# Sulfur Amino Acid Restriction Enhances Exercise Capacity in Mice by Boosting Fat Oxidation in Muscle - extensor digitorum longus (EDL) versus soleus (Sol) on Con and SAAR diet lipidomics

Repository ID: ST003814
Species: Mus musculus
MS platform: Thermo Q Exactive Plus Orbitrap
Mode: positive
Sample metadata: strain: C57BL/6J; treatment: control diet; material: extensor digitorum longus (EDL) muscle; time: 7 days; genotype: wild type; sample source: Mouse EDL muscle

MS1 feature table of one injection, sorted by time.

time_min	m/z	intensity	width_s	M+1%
5.58	713.782	2.4e6	8	-
5.60	728.457	2.4e6	8	109
5.60	551.102	9.8e5	7	-
5.63	743.132	2.3e6	8	114
5.63	573.115	1.2e6	8	-
5.63	562.109	1.2e6	7	-
5.63	561.858	1.1e6	8	-
5.63	572.864	9.7e5	8	83
5.63	609.379	4.5e5	10	118
5.65	772.483	2.2e6	7	96
5.65	757.807	2.0e6	8	114
5.65	584.122	1.3e6	8	-
5.65	583.871	1.0e6	8	65
5.65	609.629	7.4e5	10	-
5.65	620.385	6.6e5	8	77
5.65	620.636	6.0e5	8	42
5.65	791.818	5.4e5	10	144
5.65	806.493	4.9e5	10	138
5.65	598.370	4.9e5	10	96
5.65	631.391	4.3e5	8	96
5.67	787.158	1.9e6	7	115
5.67	801.833	1.6e6	8	123
5.67	595.128	1.3e6	7	-
5.67	606.385	1.3e6	13	-
5.67	594.877	1.2e6	8	73
5.67	606.135	1.1e6	8	44
5.67	605.884	1.1e6	8	-
5.67	642.649	6.5e5	8	44
5.67	821.169	4.8e5	10	113
5.67	835.844	4.6e5	8	114
5.70	628.148	1.4e6	7	-
5.70	617.141	1.4e6	8	-
5.70	816.509	1.4e6	8	118
5.70	831.184	1.3e6	7	119
5.70	627.897	1.1e6	7	72
5.70	616.890	1.0e6	8	88
5.70	631.642	6.3e5	10	-
5.70	653.655	5.6e5	10	-
5.70	642.397	4.9e5	8	105
5.70	653.405	4.7e5	10	94
